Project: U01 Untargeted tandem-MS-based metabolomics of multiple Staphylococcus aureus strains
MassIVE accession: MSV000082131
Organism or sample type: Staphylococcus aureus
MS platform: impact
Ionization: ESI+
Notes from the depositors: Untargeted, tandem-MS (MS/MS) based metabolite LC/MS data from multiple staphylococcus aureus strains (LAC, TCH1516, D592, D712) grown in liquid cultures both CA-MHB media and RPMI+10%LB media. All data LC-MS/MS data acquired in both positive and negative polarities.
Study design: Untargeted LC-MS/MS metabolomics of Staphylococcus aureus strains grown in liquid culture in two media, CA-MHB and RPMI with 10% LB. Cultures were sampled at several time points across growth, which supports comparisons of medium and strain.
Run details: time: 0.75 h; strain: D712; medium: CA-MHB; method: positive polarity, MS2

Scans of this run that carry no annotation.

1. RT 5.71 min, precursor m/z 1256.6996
strong (>30%): 245.113 583.321 653.359 827.427 828.432
medium (5-30%): 246.117 340.162 342.180 355.163 356.146 373.171 453.247 455.266 472.289 540.277 555.323 584.324 635.347 636.342 638.347 654.364 829.432 926.494 933.540 1032.606 1033.601
weak (<5%): 148.063 209.091 226.115 454.245 486.266 625.365 639.355 682.389 927.501 960.549

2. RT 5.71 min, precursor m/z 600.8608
strong (>30%): 229.156
medium (5-30%): 110.070 116.070 120.080 127.087 136.073 155.080 183.151 211.140 217.134 223.149 230.160 245.128 251.148 279.147 337.226 344.192 348.203 392.234 393.229 461.290 484.290 535.316
weak (<5%): 152.143 167.118 308.192 360.212 370.217 371.195 371.218 430.751 433.305 462.316 489.284 512.284 552.383

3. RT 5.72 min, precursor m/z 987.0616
strong (>30%): 245.113
medium (5-30%): 229.155 246.116 342.178 355.159 356.144 455.265 472.294 583.322 584.323 751.438 827.426 828.425 984.472 985.490
weak (<5%): 148.063 197.126 209.093 217.135 227.100 230.111 244.130 314.186 344.178 360.191 373.185 383.227 456.271 486.263 555.332 585.327 609.326 638.350 650.384 682.397 926.491

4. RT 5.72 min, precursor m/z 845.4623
strong (>30%): 245.113 583.323 843.396
medium (5-30%): 120.076 169.134 173.131 183.149 215.138 217.136 227.102 229.156 230.110 230.156 246.112 308.206 340.160 342.183 344.186 358.208 427.272 453.243 455.265 472.289 584.322 620.349 635.345 635.855 638.348 639.347 653.363 654.372 749.426 749.930 771.422 827.424 828.435

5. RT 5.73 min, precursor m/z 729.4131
strong (>30%): 200.139 217.133 227.102 228.132 342.183 344.181 455.261 472.291 583.320 584.325 638.347
medium (5-30%): 120.077 169.135 183.113 195.114 197.129 199.107 200.110 201.139 229.120 229.152 244.127 245.122 246.132 247.127 308.198 326.174 343.182 345.186 358.210 427.271 486.273 537.306 555.334 620.340 639.350

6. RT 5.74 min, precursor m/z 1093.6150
strong (>30%): 344.181 926.494
medium (5-30%): 199.107 227.103 229.119 247.130 326.170 342.180 345.185 455.267 472.244 583.323 584.325 638.354 927.500 928.497 1032.604 1033.606
weak (<5%): 245.112 308.198 346.189 409.238 454.226 472.290 473.242 473.300 486.262 555.330 585.331 636.372 682.389 865.478 866.478 934.542 1025.559 1026.568

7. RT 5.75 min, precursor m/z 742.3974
strong (>30%): 200.139 666.020 666.349 666.689
medium (5-30%): 141.102 155.117 169.135 183.110 183.148 195.111 197.125 199.107 201.140 211.142 212.149 217.135 227.103 228.134 229.155 230.116 245.113 341.183 342.178 344.181 474.750 523.284 537.292 583.322 634.000 638.353 639.353 667.027 667.367 667.695 668.021 668.689

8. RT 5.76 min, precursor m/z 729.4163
strong (>30%): 199.108 200.138 227.102 342.182 344.181 455.265 583.322 638.347
medium (5-30%): 120.078 169.133 183.113 195.113 197.127 201.141 217.135 228.134 229.118 245.127 247.128 296.197 308.198 314.188 326.170 343.184 345.186 358.212 409.244 427.272 472.291 486.270 537.309 555.330 584.328 585.328 620.340 639.351

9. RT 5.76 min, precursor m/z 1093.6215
strong (>30%): 344.181 926.494
medium (5-30%): 199.107 227.102 229.117 345.185 455.264 472.239 583.322 584.326 638.349 865.474 927.497 928.502 1032.603
weak (<5%): 200.138 247.129 308.197 326.171 342.181 346.185 409.246 454.229 455.218 456.266 472.289 555.331 585.324 682.393 764.430 866.476 929.505 933.536 1025.559 1026.562 1033.611

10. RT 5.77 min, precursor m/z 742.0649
strong (>30%): 200.138 666.021 666.354 666.689
medium (5-30%): 126.053 141.101 155.116 183.113 183.149 201.141 211.144 227.101 228.134 229.157 308.194 344.182 583.326 633.668 638.349 667.022 667.360
weak (<5%): 86.095 167.117 195.114 199.108 229.120 230.112 245.122 312.190 342.176 409.250 474.742 537.298 632.995 633.327 679.853

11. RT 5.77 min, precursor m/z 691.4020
strong (>30%): 199.106 211.142 227.103 245.127 342.181 344.181 427.270 455.264 472.292 583.321
medium (5-30%): 120.080 183.149 195.113 197.126 209.090 217.133 229.116 229.154 250.115 308.197 314.185 326.170 326.200 345.189 358.209 367.212 424.748 456.268 486.272 522.328 537.300 566.302 584.326 620.337 638.347 650.376

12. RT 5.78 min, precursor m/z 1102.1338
strong (>30%): 344.181 926.494
medium (5-30%): 199.105 200.139 227.102 229.118 247.128 342.179 345.183 454.227 455.261 472.238 583.323 584.327 638.349 865.473 927.497 928.505 990.540 991.040 991.537 1032.600
weak (<5%): 228.133 245.114 308.196 326.171 346.185 472.289 585.329 639.352 682.390 819.458 948.480 992.049 1025.561 1033.613

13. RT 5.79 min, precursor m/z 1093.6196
strong (>30%): 344.181 926.496
medium (5-30%): 199.107 227.102 229.118 247.129 345.184 454.229 455.264 472.240 583.323 584.325 638.349 865.471 927.499 928.503 1032.608
weak (<5%): 200.139 228.106 308.196 326.171 342.181 346.186 472.290 486.269 537.303 555.327 585.325 639.352 682.394 764.426 809.418 866.481 933.538 1025.563 1033.609

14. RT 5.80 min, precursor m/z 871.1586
strong (>30%): 227.102 344.182 583.326 653.361
medium (5-30%): 197.129 199.107 226.119 229.118 230.114 247.130 296.197 340.162 342.182 345.186 425.255 427.271 453.246 454.242 455.265 456.268 472.293 486.273 537.301 540.279 555.330 584.326 585.329 620.340 635.353 636.340 638.349 654.365 834.471
weak (<5%): 245.125 326.173 472.240

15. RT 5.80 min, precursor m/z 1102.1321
strong (>30%): 344.182 926.495
medium (5-30%): 199.107 200.139 227.103 229.118 345.185 455.258 472.243 583.323 584.328 638.349 865.474 927.499 928.504 990.542 991.044 991.546 1032.610
weak (<5%): 228.106 228.135 245.113 247.128 308.197 325.184 326.172 342.178 454.226 472.289 473.244 537.306 585.328 819.460 948.474 1026.564 1033.616

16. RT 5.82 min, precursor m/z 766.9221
strong (>30%): 169.133 227.103 310.140 344.182 381.213 409.208 508.276 583.324
medium (5-30%): 120.078 197.129 199.109 217.134 229.117 229.153 245.124 247.128 292.129 296.196 342.182 345.182 382.219 410.211 427.269 454.232 455.265 472.291 480.279 481.281 486.275 509.277 555.327 584.324 585.330 607.345 608.352 682.390

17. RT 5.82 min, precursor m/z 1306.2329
strong (>30%): 344.182 583.324 653.361 926.497 927.501
medium (5-30%): 199.108 226.119 227.103 340.159 342.180 345.186 453.246 454.233 455.266 472.240 584.327 585.329 635.352 636.343 638.349 654.368 928.505 1025.566 1026.565 1032.604 1033.614
weak (<5%): 229.118 247.127 455.216 522.265 540.278 555.327 682.392 929.504 933.538 960.541

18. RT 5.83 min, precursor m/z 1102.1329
strong (>30%): 344.182 926.497
medium (5-30%): 199.109 200.138 227.102 228.134 229.117 245.113 342.182 345.186 455.264 472.240 583.324 584.328 638.350 927.497 928.502 990.544 991.047 991.547 1032.610
weak (<5%): 247.128 308.195 326.173 409.243 454.232 473.245 473.278 537.299 555.331 585.325 865.476 866.488 948.477 1025.562 1033.607

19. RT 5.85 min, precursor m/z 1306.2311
strong (>30%): 344.181 583.323 653.361 926.497 927.501
medium (5-30%): 199.107 227.103 229.119 247.130 340.161 342.182 345.184 453.245 454.232 455.263 472.240 584.332 585.324 635.344 636.338 638.354 654.363 928.505 1025.560 1026.571 1032.606 1033.612
weak (<5%): 226.116 455.227 540.278 655.368 682.393 933.539 960.547 1290.700 1291.704

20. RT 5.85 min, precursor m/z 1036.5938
strong (>30%): 344.182
medium (5-30%): 199.108 227.102 229.118 342.181 345.185 454.227 455.268 472.241 583.323 584.326 751.434 926.499 927.498 928.498
weak (<5%): 245.112 247.128 326.170 346.186 360.195 472.293 473.243 555.326 585.324 638.350 682.389 752.430 947.554 1032.606

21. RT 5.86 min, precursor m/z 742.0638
strong (>30%): 183.152 200.138 201.124 211.143 227.102 228.134 229.153 344.181 583.327 584.325 666.019 666.351 666.692
medium (5-30%): 98.058 110.069 129.100 155.116 183.116 197.130 199.106 217.131 230.114 244.128 245.124 296.194 329.228 342.183 409.245 455.264 474.751 475.250 538.291 610.349 622.019 627.668 667.026

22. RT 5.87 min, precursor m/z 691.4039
strong (>30%): 183.151 199.108 211.143 217.134 227.104 229.118 229.154 245.126 342.183 344.182 455.267 583.323 584.329
medium (5-30%): 120.079 167.115 169.133 195.115 197.128 226.122 230.120 244.129 246.131 247.125 261.126 326.171 345.183 358.210 427.271 456.267 472.289 486.268 537.306 555.334 556.336 620.343 638.356

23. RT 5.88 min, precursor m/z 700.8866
strong (>30%): 155.081 183.150 229.154 383.228
medium (5-30%): 120.078 127.085 199.111 211.146 213.154 217.132 230.158 244.131 245.123 274.156 286.176 302.151 310.213 311.217 342.185 344.178 365.222 384.230 399.203 400.208 445.282 455.267 484.291 512.288 530.301 562.269 583.320 611.360 612.361 627.357 638.340 666.357

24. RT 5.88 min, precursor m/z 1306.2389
strong (>30%): 344.182 583.324 926.495 927.498
medium (5-30%): 211.144 227.102 228.107 229.154 230.118 245.122 341.182 342.183 345.192 383.239 409.243 440.256 454.238 455.262 472.245 473.279 527.289 584.313 585.324 626.370 635.355 653.360 654.360 682.389 742.377 781.475 827.428 828.435 928.496 929.490 1032.608 1033.589

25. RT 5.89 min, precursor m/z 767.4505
strong (>30%): 245.114 583.323
medium (5-30%): 86.097 120.080 169.133 181.097 183.113 183.150 197.125 209.088 211.143 215.141 217.131 227.103 228.134 229.151 246.116 247.129 248.131 310.214 342.180 344.179 359.206 399.204 455.265 472.289 486.276 508.349 512.287 555.325 584.322 611.358 638.343 682.430 710.419
weak (<5%): 199.108

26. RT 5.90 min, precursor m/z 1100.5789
strong (>30%): 1083.550 1084.556
medium (5-30%): 245.110 337.224 344.183 365.219 583.327 594.323 609.340 719.348 926.497 1055.555 1085.556
weak (<5%): 199.107 215.136 227.103 229.155 230.111 345.188 358.199 360.192 366.227 455.258 475.229 577.308 584.330 676.379 720.337 827.426 839.437 927.497 1032.598 1056.549 1086.548 1100.569

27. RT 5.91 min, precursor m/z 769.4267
strong (>30%): 183.151 217.137 227.101 229.157 245.116 342.178 344.182 583.325
medium (5-30%): 120.077 129.101 136.073 155.081 167.120 195.119 197.128 198.122 199.109 200.141 201.124 211.143 226.119 228.170 230.113 231.111 233.166 311.188 326.205 391.236 395.290 409.214 415.211 427.289 455.277 472.291 594.333 638.354

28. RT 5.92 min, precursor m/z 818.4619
strong (>30%): 199.108 227.103 344.180
medium (5-30%): 120.076 155.081 183.112 183.149 195.111 197.129 211.141 217.131 228.106 229.117 229.155 230.115 245.124 261.122 310.210 326.173 342.181 343.186 345.185 360.190 401.223 409.283 454.228 455.267 472.291 473.290 555.327 583.325 584.325 611.357 682.429 710.426 711.426

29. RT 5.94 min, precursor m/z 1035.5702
strong (>30%): 245.114 344.181 583.330 827.433 1032.611
medium (5-30%): 229.155 244.128 246.116 247.121 308.209 342.180 345.197 355.162 383.229 391.229 409.249 427.272 455.266 519.294 537.296 584.324 585.329 619.337 638.350 639.358 640.355 683.406 828.428 829.423 834.490 848.453 849.443 926.512 927.503 1033.617 1035.569

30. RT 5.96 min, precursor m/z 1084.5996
strong (>30%): 227.102 344.182 583.324 926.496
medium (5-30%): 199.110 245.111 312.155 337.222 345.186 365.220 409.249 454.234 455.263 472.245 475.220 519.295 577.302 584.325 609.340 610.348 638.354 639.341 676.368 719.334 720.338 821.421 839.435 840.423 848.458 927.504 928.507 1032.613 1033.621 1034.627 1055.563 1056.563

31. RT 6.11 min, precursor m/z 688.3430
strong (>30%): 183.148 211.143 268.072 335.149 363.144
medium (5-30%): 116.069 199.072 212.145 229.154 250.060 326.205 336.153 364.144 437.192 460.199
weak (<5%): 184.156 269.070 327.206 337.152 351.215 461.208 573.282

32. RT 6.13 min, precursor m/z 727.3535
strong (>30%): 312.136 374.163 437.193
medium (5-30%): 183.151 211.146 266.126 267.128 307.083 313.138 326.219 375.166 402.161 403.155 438.196
weak (<5%): 135.080 212.147 261.077 376.161 438.115 439.206 499.212 724.521 725.448

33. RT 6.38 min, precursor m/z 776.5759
strong (>30%): 133.085 177.112 591.360 776.570
medium (5-30%): 89.056 134.087 175.096 178.117 219.122 221.137 223.069 265.164 266.167 309.195 355.066 547.325 592.361
weak (<5%): 87.047 177.141 179.112 222.141 224.072 283.175 299.057 300.058 310.190 341.014 355.241 359.044 371.100 397.242 415.249 441.277 459.284 548.353 593.367

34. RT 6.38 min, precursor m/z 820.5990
strong (>30%): 89.058 133.084 177.113 635.381 820.606
medium (5-30%): 131.071 134.083 175.094 221.136 265.167 353.224 397.250 636.385
weak (<5%): 87.041 88.041 90.064 113.062 115.076 117.089 124.150 153.078 159.099 176.099 178.112 179.126 223.152 244.132 250.181 283.172 315.173 415.247 419.194 441.266 459.278 503.313 547.336

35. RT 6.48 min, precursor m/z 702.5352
strong (>30%): 133.085 177.113 355.074 503.305 702.538
medium (5-30%): 89.058 131.069 134.088 175.102 178.116 221.139 222.145 223.062 224.070 225.057 265.165 267.001 281.052 285.011 299.063 300.063 309.195 341.019 343.026 356.070 357.070 359.036 360.038 361.024 371.102 372.105 415.258 429.091 459.297 504.311 505.304

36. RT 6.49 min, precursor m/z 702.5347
strong (>30%): 133.086 177.112 223.064 299.064 355.072 503.306
medium (5-30%): 89.058 131.068 149.044 221.139 224.065 225.048 226.037 265.168 267.001 281.050 282.053 283.059 285.010 297.082 300.061 341.019 342.018 343.020 356.073 357.069 359.028 360.031 361.028 371.103 372.103 429.091 430.103 431.086 504.311 702.533

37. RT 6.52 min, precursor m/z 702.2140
strong (>30%): 223.063 285.011 299.063 341.019 355.071 356.070 359.030
medium (5-30%): 149.046 167.055 224.064 225.043 267.001 268.003 281.051 282.051 283.046 286.013 287.008 297.080 300.064 342.021 357.065 360.025 361.029 371.099 372.101 373.094 429.086 430.088 431.088 445.118
weak (<5%): 226.044 239.091 301.063 343.019 447.103

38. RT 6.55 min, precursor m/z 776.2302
strong (>30%): 223.063 299.060 355.070
medium (5-30%): 149.044 167.054 224.062 225.044 266.996 281.051 282.050 285.010 297.080 300.059 341.018 342.015 356.071 357.068 359.027 361.030 371.104 372.100 415.044 429.086 430.089 445.115
weak (<5%): 207.033 227.044 286.010 287.010 298.080 301.058 358.069 360.028 373.086 431.080 503.107

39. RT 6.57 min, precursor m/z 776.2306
strong (>30%): 223.062 299.062 355.070 356.069
medium (5-30%): 147.067 149.045 167.055 225.045 266.999 268.974 281.051 285.008 297.082 300.063 341.015 343.019 357.066 359.028 360.028 371.100 372.102 373.084 429.090 430.088 431.089 445.119 503.112
weak (<5%): 282.049 283.048 287.013 298.090 301.057 342.020 361.027 415.034 446.124

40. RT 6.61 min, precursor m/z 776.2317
strong (>30%): 299.063 341.015 355.071 356.069 359.027
medium (5-30%): 149.041 167.060 207.031 223.059 224.065 225.039 266.998 267.994 281.052 285.013 286.015 297.080 303.023 342.011 344.973 357.072 360.030 361.027 371.097 372.103 373.087 414.998 416.026 429.090 430.087 431.090 442.275 447.126 503.107 519.161
weak (<5%): 222.084
